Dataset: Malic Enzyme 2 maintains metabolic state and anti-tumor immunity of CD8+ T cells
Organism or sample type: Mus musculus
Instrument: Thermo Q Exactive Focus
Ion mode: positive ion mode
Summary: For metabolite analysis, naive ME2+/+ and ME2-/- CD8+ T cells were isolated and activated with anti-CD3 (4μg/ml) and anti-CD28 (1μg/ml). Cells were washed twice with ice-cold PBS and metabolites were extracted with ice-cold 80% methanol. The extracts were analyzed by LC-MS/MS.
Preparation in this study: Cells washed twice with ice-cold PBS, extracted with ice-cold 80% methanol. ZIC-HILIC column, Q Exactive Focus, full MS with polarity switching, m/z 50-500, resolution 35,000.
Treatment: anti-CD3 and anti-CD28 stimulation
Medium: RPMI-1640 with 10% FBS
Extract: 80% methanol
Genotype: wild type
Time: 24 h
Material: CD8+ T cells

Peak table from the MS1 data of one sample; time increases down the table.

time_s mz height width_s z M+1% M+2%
758 297.166 5.9e5 13 1 13 -
758 319.148 3.7e5 13 - - -
758 293.044 3.2e5 11 - - -
758 340.882 1.5e5 34 - - -
759 202.921 3.1e5 40 - - -
759 144.102 2.7e5 10 - - -
759 374.858 1.2e5 36 - - -
759 184.980 1.1e5 28 - - -
760 104.992 1.6e6 6 - - -
760 268.893 2.6e5 39 - - -
760 247.907 1.3e5 38 - - -
762 74.096 2.1e6 10 - - -
762 308.886 1.2e5 37 - - -
765 313.878 1.4e5 33 - - -
765 250.892 1.1e5 43 - - -
766 104.992 1.5e6 13 - - -
766 204.134 8.4e5 28 - - -
768 144.982 6.4e5 114 - - -
769 162.929 2.3e5 50 - - -
769 161.024 1.2e5 49 - - -
771 194.117 1.1e5 7 - - -
772 244.932 1.6e5 47 - - -
773 130.086 3.1e5 8 - - -
776 182.090 5.2e5 11 - - -
776 101.071 4.7e5 16 - - -
778 190.993 1.8e5 10 - - -
779 212.974 1.2e5 10 - - -
780 383.399 2.2e5 63 - - -
782 104.992 1.3e6 10 - - -
782 147.113 2.0e5 28 - - -
783 72.081 1.2e6 24 - - -
783 176.128 4.0e5 8 - - -
786 253.999 2.9e5 27 - - -
786 319.970 1.4e5 18 - - -
786 229.980 1.1e5 31 - - -
787 192.024 1.1e6 19 - - -
787 214.006 8.4e5 35 - - -
787 405.023 2.0e5 11 - - -
787 247.982 1.9e5 26 - - -
789 383.041 3.1e5 25 - - -
789 361.059 2.6e5 25 - - -
789 298.984 1.9e5 21 - - -
789 148.043 1.8e5 19 - - -
789 143.081 1.6e5 10 - - -
790 431.384 2.9e5 74 1 31 -
790 170.012 2.0e5 13 - - -
790 377.024 1.3e5 33 - - -
792 104.992 1.3e6 8 - - -
792 175.017 1.8e5 12 - - -
792 231.181 1.4e5 11 - - -
792 289.049 1.3e5 11 - - -
793 375.322 2.4e5 61 - - -
793 75.100 2.3e5 81 - - -
796 72.081 1.3e6 7 - - -
796 203.139 2.9e5 9 - - -
797 141.113 1.1e6 26 - - -
797 76.076 4.7e5 12 - - -
797 231.097 2.4e5 8 - - -
797 338.163 2.0e5 132 - - -
797 233.059 1.3e5 34 - - -
797 396.019 1.1e5 33 - - -
798 88.076 9.3e5 29 - - -
800 543.072 2.3e5 30 - - -
800 565.054 2.1e5 30 - - -
800 369.025 1.7e5 27 - - -
800 92.016 1.7e5 8 - - -
800 323.026 1.1e5 6 - - -
801 110.027 1.4e6 8 - - -
801 125.107 1.2e6 6 - - -
801 374.037 1.2e6 34 - - -
801 192.024 9.9e5 9 - - -
802 185.056 1.8e5 5 - - -
802 245.149 1.6e5 9 - - -
804 106.086 1.3e6 5 - - -
804 375.098 1.9e5 49 - - -
804 347.044 1.6e5 27 - - -
805 352.055 1.4e6 36 - - -
805 122.081 8.3e5 42 - - -
805 346.038 4.2e5 34 - - -
805 515.073 1.5e5 30 - - -
805 337.142 1.4e5 44 - - -
805 551.038 1.1e5 19 - - -
806 72.081 1.5e6 9 - - -
806 309.094 1.5e6 34 1 11 -
806 125.107 1.2e6 19 - - -
806 171.149 1.0e6 133 - - -
806 127.098 7.5e5 33 - - -
806 310.087 6.3e5 34 - - -
806 359.124 3.8e5 51 - - -
806 537.055 2.0e5 27 - - -
806 353.058 2.0e5 27 - - -
806 559.036 1.7e5 27 - - -
806 247.140 1.5e5 5 - - -
806 368.028 1.5e5 30 - - -
806 529.056 1.4e5 23 - - -
806 681.122 1.3e5 24 - - -
806 659.139 1.3e5 26 - - -
806 386.124 1.2e5 24 - - -
806 177.033 1.1e5 19 - - -
807 106.086 1.9e6 8 - - -
807 146.165 6.9e5 79 - - -
807 331.076 4.0e5 29 - - -
807 154.047 2.7e5 15 - - -
807 332.069 1.7e5 29 - - -
807 346.047 1.7e5 26 - - -
807 188.023 1.5e5 9 - - -
807 390.011 1.5e5 33 - - -
807 170.021 1.5e5 21 - - -
807 355.042 1.3e5 32 - - -
807 501.199 1.1e5 21 - - -
809 178.009 5.4e5 35 - - -
809 179.048 2.8e5 26 - - -
809 375.040 1.6e5 22 - - -
809 125.071 1.1e5 47 - - -
810 90.055 2.2e6 8 - - -
810 154.059 8.8e5 6 - - -
810 133.069 3.7e5 19 - - -
810 136.048 3.3e5 6 - - -
810 263.146 2.7e5 6 - - -
810 176.041 2.5e5 6 - - -
810 199.990 2.4e5 37 - - -
810 176.029 1.8e5 14 - - -
810 341.027 1.3e5 27 - - -
810 74.024 1.1e5 36 - - -
810 493.091 1.0e5 27 - - -
811 133.080 1.7e6 6 1 13 -
811 170.033 6.6e5 6 - - -
811 133.074 4.9e5 6 - - -
811 230.033 2.3e5 17 - - -
811 170.042 1.8e5 24 - - -
811 268.010 1.3e5 40 - - -
811 309.089 1.2e5 30 - - -
811 124.087 1.2e5 100 - - -
811 345.064 1.1e5 9 - - -
812 130.050 2.0e6 33 - - -
812 227.034 3.3e5 43 - - -
812 217.107 1.6e5 21 - - -
812 261.108 1.5e5 8 - - -
814 158.165 1.7e6 23 - - -
814 72.081 1.5e6 5 - - -
814 155.129 3.7e5 27 - - -
814 149.064 3.6e5 34 - - -
814 368.020 2.4e5 35 - - -
814 249.016 1.7e5 43 - - -
814 230.051 1.1e5 9 - - -
815 120.065 1.4e6 7 - - -
815 88.076 1.2e6 51 - - -
815 430.161 2.2e5 49 - - -
815 107.090 1.4e5 12 - - -
815 288.087 1.1e5 20 - - -
815 363.009 1.0e5 22 - - -
816 97.991 4.6e5 89 - - -
816 226.110 1.1e5 15 - - -
816 446.135 1.0e5 21 - - -
818 203.139 7.7e5 7 - - -
818 102.055 5.8e5 37 - - -
818 301.285 1.3e5 75 - - -
818 198.044 1.3e5 29 - - -
819 104.992 1.3e6 25 - - -
819 180.978 1.2e6 46 - - -
819 124.024 9.6e5 69 - - -
819 102.091 8.1e5 8 - - -
819 184.094 6.0e5 7 - - -
819 85.028 4.5e5 7 - - -
819 164.029 2.5e5 15 - - -
819 297.991 2.0e5 29 - - -
819 139.018 1.8e5 73 - - -
819 213.018 1.7e5 32 - - -
819 244.094 1.7e5 5 - - -
819 282.013 1.6e5 13 - - -
819 237.944 1.4e5 19 - - -
819 847.294 1.0e5 10 - - -
820 165.051 2.2e6 65 - - -
820 147.076 2.1e6 13 - - -
820 74.060 5.4e5 24 - - -
820 143.995 3.7e5 56 - - -
820 218.033 3.3e5 39 - - -
820 182.092 1.7e5 8 - - -
820 125.025 1.5e5 34 - - -
820 202.056 1.4e5 23 - - -
820 268.893 1.3e5 12 - - -
820 237.010 1.2e5 28 - - -
820 338.967 1.2e5 23 - - -
820 329.159 1.2e5 12 - - -
820 168.946 1.0e5 15 - - -
822 146.092 1.5e6 8 - - -
822 118.086 1.4e6 51 - - -
822 184.045 5.6e5 71 - - -
822 138.968 4.1e5 41 - - -
822 199.039 3.4e5 44 - - -
822 380.148 2.7e5 7 - - -
822 75.055 2.3e5 12 - - -
822 143.036 2.3e5 33 - - -
822 100.076 2.2e5 32 - - -
822 204.939 2.2e5 22 - - -
822 183.061 1.6e5 59 - - -
822 185.021 1.5e5 61 - - -
822 232.013 1.2e5 28 - - -
822 189.179 1.1e5 15 - - -
823 72.081 1.6e6 39 - - -
823 112.978 2.9e5 59 - - -
823 255.980 1.4e5 24 - - -
823 201.026 1.4e5 33 - - -
823 337.142 1.4e5 17 - - -
823 244.932 1.2e5 11 - - -
823 179.994 1.2e5 25 - - -
824 144.102 3.8e5 7 - - -
824 96.957 2.1e5 36 - - -
824 166.054 1.7e5 30 - - -
824 184.003 1.2e5 11 - - -
826 187.945 3.2e5 59 - - -
826 188.035 1.6e5 11 - - -
827 129.066 5.8e5 8 - - -
827 786.165 2.3e5 6 - - -
827 259.943 1.6e5 8 - - -
827 193.971 1.5e5 10 - - -
827 117.066 1.4e5 8 - - -
827 129.139 1.3e5 34 - - -
827 235.982 1.3e5 8 - - -
827 175.119 1.2e5 36 - - -
827 282.048 1.2e5 10 - - -
827 772.274 1.2e5 21 - - -
827 290.988 1.2e5 8 - - -
829 76.039 1.3e6 10 - - -
829 239.001 1.0e6 8 - - -
829 281.048 9.5e5 19 - - -
829 174.007 5.3e5 10 - - -
829 120.003 3.0e5 8 - - -
829 280.092 2.6e5 18 - - -
829 297.022 2.4e5 22 - - -
829 254.975 2.3e5 16 - - -
829 211.000 2.2e5 7 - - -
829 158.030 2.1e5 8 - - -
829 217.107 1.7e5 14 - - -
829 180.012 1.5e5 7 - - -
829 260.055 1.4e5 5 - - -
829 282.037 1.4e5 8 - - -
829 359.025 1.2e5 14 - - -
829 153.979 1.2e5 5 - - -
829 219.950 1.2e5 6 - - -
829 247.024 1.2e5 5 - - -
829 259.190 1.1e5 156 - - -
829 277.992 1.1e5 7 - - -
829 203.053 1.0e5 5 - - -
830 151.048 7.8e5 7 - - -
830 194.102 3.5e5 15 - - -
830 154.005 3.2e5 50 - - -
830 195.989 2.8e5 8 - - -
830 263.038 2.7e5 12 - - -
830 161.024 2.6e5 8 - - -
830 176.092 2.5e5 8 - - -
830 263.074 2.3e5 9 - - -
830 72.044 2.1e5 5 - - -
830 250.993 2.0e5 7 - - -
830 92.071 1.7e5 8 - - -
830 384.089 1.6e5 5 - - -
830 139.998 1.4e5 5 - - -
830 225.016 1.3e5 11 - - -
830 141.139 1.0e5 19 - - -
830 218.186 1.0e5 12 - - -
831 217.129 1.8e6 7 1 11 -
831 666.132 6.3e5 7 - - -
831 182.190 3.8e5 185 - - -
831 141.998 1.4e5 34 - - -
831 366.109 1.1e5 7 - - -
833 177.025 4.3e5 13 - - -
833 267.026 2.1e5 13 - - -
833 241.049 1.8e5 7 - - -
833 159.168 1.6e5 119 - - -
833 346.060 1.3e5 11 - - -
833 283.021 1.2e5 11 - - -
833 199.169 1.2e5 34 - - -
833 406.132 1.2e5 5 - - -
834 151.048 1.9e6 5 - - -
834 156.102 1.1e6 6 - - -
834 141.005 7.4e5 76 - - -
834 365.105 6.6e5 12 - - -
834 360.075 6.4e5 5 - - -
834 328.057 6.3e5 12 - - -
834 155.043 5.9e5 14 - - -
834 120.102 5.7e5 62 - - -
834 214.006 5.1e5 6 - - -
834 382.057 5.1e5 4 - - -
834 116.986 5.1e5 68 - - -
834 353.074 4.7e5 5 - - -
834 315.127 4.2e5 4 - - -
834 376.040 4.0e5 5 - - -
834 331.092 3.7e5 6 - - -
834 131.118 3.3e5 13 - - -
834 359.091 2.9e5 5 - - -
834 383.041 2.9e5 5 - - -
834 214.089 1.5e5 21 - - -
834 199.180 1.4e5 16 - - -
834 175.108 1.4e5 8 - - -
834 261.039 1.2e5 7 - - -
835 152.032 2.0e6 6 - - -
835 170.042 1.8e6 6 - - -
835 332.076 1.6e6 6 - - -
835 355.042 1.1e6 6 - - -
835 354.058 9.3e5 6 - - -
835 279.159 8.5e5 333 - - -
835 245.044 7.7e5 9 - - -
835 101.071 6.6e5 10 - - -
835 333.086 5.5e5 29 - - -
835 174.185 5.0e5 85 - - -
835 204.018 4.8e5 10 - - -
835 226.050 3.6e5 13 - - -
835 316.099 3.6e5 5 - - -
835 288.065 3.5e5 17 - - -
835 339.064 3.1e5 4 - - -
835 268.010 2.6e5 8 - - -
835 349.117 1.4e5 5 - - -
835 744.721 1.3e5 4 1 5 -
835 744.037 1.1e5 6 - - -
836 87.044 2.2e6 5 - - -
836 227.034 2.2e6 7 - - -
836 493.091 1.5e6 6 - - -
836 171.149 1.1e6 64 - - -
836 374.037 1.0e6 6 - - -
836 332.069 8.3e5 6 - - -
836 230.051 8.0e5 6 - - -
836 246.028 7.0e5 7 - - -
836 515.073 7.0e5 5 - - -
836 317.083 6.7e5 5 - - -
836 637.157 6.6e5 5 - - -
836 492.107 5.9e5 6 - - -
836 514.088 5.4e5 5 - - -
836 345.084 4.4e5 9 - - -
836 536.070 3.7e5 6 - - -
836 85.028 3.7e5 6 - - -
836 149.057 3.7e5 6 - - -
836 105.074 2.8e5 6 - - -
836 118.123 2.8e5 75 - - -
836 186.007 2.7e5 6 - - -
836 249.016 2.7e5 8 - - -
836 537.054 2.5e5 5 - - -
836 172.144 2.5e5 41 - - -
836 479.129 2.4e5 5 - - -
836 725.378 1.8e5 6 - - -
836 196.918 1.4e5 38 - - -
836 98.096 1.2e5 38 - - -
836 745.054 1.2e5 5 - - -
836 226.000 1.1e5 9 - - -
838 86.060 2.1e6 6 - - -
838 165.051 1.9e6 5 - - -
838 179.048 1.6e6 6 - - -
838 615.174 1.0e6 5 - - -
838 309.089 9.8e5 6 - - -
838 233.059 9.6e5 6 - - -
838 653.120 7.5e5 5 - - -
838 659.139 7.4e5 5 - - -
838 291.064 5.1e5 5 - - -
838 186.016 3.8e5 6 - - -
838 245.059 3.6e5 4 - - -
838 162.022 3.2e5 6 - - -
838 290.080 2.9e5 6 - - -
838 85.076 2.6e5 116 - - -
838 353.058 2.5e5 6 - - -
838 89.071 2.2e5 56 - - -
838 344.031 2.1e5 13 - - -
838 348.070 1.6e5 7 - - -
838 664.116 1.6e5 15 - - -
838 741.059 1.6e5 4 1 25 41
838 399.014 1.5e5 9 - - -
838 245.175 1.4e5 12 - - -
838 323.102 1.1e5 8 - - -
839 390.010 1.1e6 6 - - -
839 207.998 1.0e6 6 - - -
839 167.022 5.8e5 7 - - -
839 158.996 5.6e5 65 - - -
839 223.972 5.2e5 5 - - -
839 114.091 4.4e5 179 - - -
839 375.098 4.0e5 6 - - -
839 810.133 3.5e5 8 - - -
839 613.159 2.8e5 5 - - -
839 175.071 2.7e5 6 - - -
839 318.061 2.4e5 10 - - -
839 201.026 2.0e5 8 - - -
839 94.065 1.8e5 15 - - -
839 280.162 1.7e5 114 - - -
839 229.980 1.7e5 9 - - -
839 125.071 1.5e5 5 - - -
839 90.055 1.2e5 7 - - -
839 168.006 1.2e5 5 - - -
840 384.002 1.6e6 7 - - -
840 142.035 1.3e6 33 - - -
840 405.984 1.2e6 7 - - -
840 87.055 8.4e5 9 - - -
840 171.016 8.3e5 8 - - -
840 207.014 7.1e5 8 - - -
840 115.123 3.2e5 72 - - -
840 245.954 3.1e5 5 - - -
840 383.994 2.6e5 5 - - -
840 386.000 2.5e5 7 - - -
840 119.085 2.1e5 33 - - -
840 83.060 2.0e5 155 - - -
840 423.956 1.6e5 5 - - -
840 199.169 1.3e5 18 - - -
841 106.050 1.4e6 9 - - -
841 222.988 9.1e5 8 - - -
